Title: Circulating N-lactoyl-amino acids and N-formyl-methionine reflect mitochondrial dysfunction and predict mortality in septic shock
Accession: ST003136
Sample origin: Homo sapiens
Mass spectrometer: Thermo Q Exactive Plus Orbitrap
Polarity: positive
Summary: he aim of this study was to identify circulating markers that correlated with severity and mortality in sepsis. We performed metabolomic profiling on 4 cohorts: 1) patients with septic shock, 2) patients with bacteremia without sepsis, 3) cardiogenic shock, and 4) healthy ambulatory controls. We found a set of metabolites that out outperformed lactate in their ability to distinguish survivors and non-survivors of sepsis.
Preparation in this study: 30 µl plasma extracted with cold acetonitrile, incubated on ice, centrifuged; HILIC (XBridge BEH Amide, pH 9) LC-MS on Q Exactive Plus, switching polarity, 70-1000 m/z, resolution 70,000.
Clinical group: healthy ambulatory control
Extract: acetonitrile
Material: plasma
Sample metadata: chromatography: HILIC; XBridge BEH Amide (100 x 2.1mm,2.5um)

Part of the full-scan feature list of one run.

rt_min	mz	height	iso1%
1.86	115.050	1.3e5	-
1.86	394.294	1.2e5	-
1.86	581.238	1.2e5	-
1.86	725.556	1.1e5	44
1.86	332.261	9.3e4	-
1.86	182.081	8.4e4	-
1.86	832.582	7.9e4	-
1.86	819.639	6.2e4	-
1.86	155.106	6.0e4	-
1.86	85.028	4.7e4	-
1.86	134.117	4.1e4	-
1.86	101.034	4.0e4	-
1.86	594.484	3.9e4	-
1.86	151.112	3.8e4	-
1.88	118.086	8.2e5	-
1.88	370.295	5.9e5	23
1.88	550.386	1.4e5	-
1.88	330.246	1.4e5	-
1.88	192.159	8.8e4	-
1.88	144.982	7.7e4	-
1.88	328.230	7.6e4	-
1.88	181.097	6.5e4	-
1.88	389.268	6.5e4	-
1.88	196.097	6.4e4	-
1.88	373.314	4.5e4	-
1.88	223.169	3.8e4	-
1.88	413.308	3.5e4	-
1.88	172.152	3.4e4	-
1.90	213.098	4.7e5	10
1.90	181.069	1.5e5	-
1.90	122.081	1.3e5	-
1.90	222.098	1.1e5	-
1.90	804.550	1.0e5	56
1.90	185.103	8.6e4	-
1.90	552.402	8.0e4	-
1.90	183.113	6.2e4	-
1.90	124.039	4.3e4	-
1.90	626.391	3.7e4	-
1.90	148.039	3.2e4	-
1.92	480.344	7.2e5	-
1.92	357.278	1.1e5	-
1.92	244.191	7.2e4	-
1.92	590.321	7.1e4	-
1.92	85.051	6.4e4	-
1.92	113.071	5.5e4	-
1.92	298.097	5.5e4	-
1.92	573.373	5.2e4	-
1.92	900.797	4.7e4	-
1.92	138.091	3.5e4	-
1.94	87.055	8.4e4	-
1.94	119.089	6.6e4	-
1.94	388.254	5.6e4	-
1.94	604.407	5.5e4	-
1.94	507.363	4.0e4	-
1.94	304.230	3.7e4	-
1.96	566.321	4.6e5	29
1.96	88.076	3.8e5	-
1.96	178.089	3.0e5	-
1.96	602.392	2.0e5	32
1.96	562.327	1.9e5	30
1.96	571.358	1.8e5	-
1.96	560.311	1.4e5	41
1.96	582.295	1.2e5	-
1.96	239.149	9.9e4	-
1.96	300.199	9.4e4	-
1.96	407.136	9.0e4	-
1.96	532.338	8.9e4	-
1.96	875.787	8.7e4	83
1.96	317.056	7.4e4	-
1.96	409.152	6.9e4	-
1.96	536.370	6.4e4	-
1.96	238.063	6.2e4	-
1.96	78.173	5.4e4	-
1.96	161.018	5.3e4	-
1.96	141.066	5.0e4	-
1.96	117.102	4.3e4	-
1.96	199.144	3.9e4	-
1.96	176.139	3.4e4	-
1.96	152.070	3.2e4	-
1.96	152.082	3.0e4	-
1.98	582.423	3.6e5	29
1.98	142.086	3.3e5	-
1.98	227.139	8.4e4	-
1.98	544.382	6.5e4	-
1.98	536.294	4.5e4	-
1.98	227.175	3.8e4	-
1.98	476.306	3.8e4	-
1.98	564.306	3.5e4	-
2.00	195.123	2.0e5	-
2.00	185.124	1.0e5	-
2.00	559.298	7.8e4	-
2.00	178.035	4.8e4	-
2.00	243.134	3.9e4	-
2.00	717.588	3.2e4	-
2.02	226.180	8.2e4	-
2.02	84.284	8.0e4	-
2.02	199.001	6.7e4	-
2.02	502.331	6.1e4	-
2.02	89.071	5.9e4	-
2.02	127.095	5.7e4	-
2.02	169.035	5.1e4	-
2.02	583.298	4.4e4	-
2.02	256.175	3.6e4	-
2.02	109.076	3.5e4	-
2.02	178.086	3.2e4	-
2.04	125.107	2.3e5	-
2.04	165.066	8.7e4	-
2.04	186.125	6.4e4	-
2.04	135.080	5.7e4	-
2.04	432.280	4.7e4	-
2.04	313.153	4.5e4	-
2.04	444.368	3.5e4	-
2.06	243.181	3.1e5	11
2.06	207.110	2.2e5	-
2.06	151.096	1.3e5	-
2.06	479.335	6.4e4	-
2.06	344.227	5.9e4	-
2.06	329.005	5.7e4	-
2.06	147.055	5.4e4	-
2.06	213.159	3.8e4	-
2.06	173.128	3.7e4	-
2.06	256.263	3.3e4	-
2.06	364.247	3.2e4	-
2.08	212.118	4.0e5	-
2.08	520.372	1.6e5	-
2.08	143.118	1.2e5	-
2.08	223.084	7.9e4	-
2.08	155.081	6.9e4	-
2.08	202.143	4.8e4	-
2.08	410.290	4.6e4	-
2.08	166.062	3.4e4	-
2.08	876.557	2.9e4	-
2.08	88.021	2.9e4	-
2.10	118.086	8.4e5	-
2.10	496.370	2.7e5	38
2.10	79.021	1.6e5	-
2.10	126.066	9.2e4	-
2.10	185.137	5.0e4	-
2.10	101.060	3.5e4	-
2.10	71.073	3.4e4	-
2.10	250.093	3.2e4	-
2.12	380.089	6.8e4	-
2.12	384.169	6.6e4	-
2.12	193.097	5.5e4	-
2.12	151.061	5.4e4	-
2.12	495.968	5.0e4	-
2.12	333.144	4.7e4	-
2.12	172.097	4.6e4	-
2.12	496.206	4.4e4	-
2.12	279.101	4.2e4	-
2.12	148.039	3.0e4	-
2.14	410.326	1.3e5	-
2.14	524.403	9.8e4	-
2.14	815.691	6.3e4	-
2.14	318.133	5.9e4	-
2.14	167.081	5.4e4	-
2.14	304.230	4.6e4	-
2.14	804.453	3.2e4	-
2.14	198.112	3.0e4	-
2.16	104.070	2.8e5	-
2.16	478.328	1.6e5	-
2.16	462.180	1.1e5	-
2.16	592.469	4.9e4	-
2.16	137.063	4.4e4	-
2.16	386.167	3.6e4	-
2.18	80.049	5.9e5	-
2.18	102.091	3.3e5	-
2.18	86.096	2.4e5	-
2.18	75.055	2.0e5	-
2.18	123.047	1.2e5	-
2.18	213.122	9.8e4	-
2.18	359.221	7.8e4	-
2.18	574.316	6.6e4	-
2.18	495.981	4.6e4	-
2.18	273.258	3.8e4	-
2.18	81.070	3.1e4	-
2.20	88.076	3.8e5	7
2.20	130.159	2.0e5	-
2.20	497.305	1.7e5	-
2.20	164.074	1.7e5	-
2.20	548.369	1.3e5	51
2.20	658.286	7.5e4	-
2.20	174.112	6.9e4	-
2.20	307.201	6.8e4	-
2.20	228.232	5.9e4	-
2.20	194.103	5.5e4	-
2.20	416.337	5.2e4	-
2.20	464.313	4.5e4	-
2.20	590.321	4.3e4	-
2.20	290.102	3.7e4	-
2.20	130.586	3.5e4	-
2.22	569.342	5.2e5	-
2.22	570.355	4.7e5	-
2.22	520.299	2.8e5	-
2.22	510.393	2.0e5	-
2.22	330.263	1.3e5	-
2.22	524.329	1.0e5	-
2.22	128.070	8.7e4	-
2.22	496.270	8.7e4	-
2.22	341.251	8.5e4	-
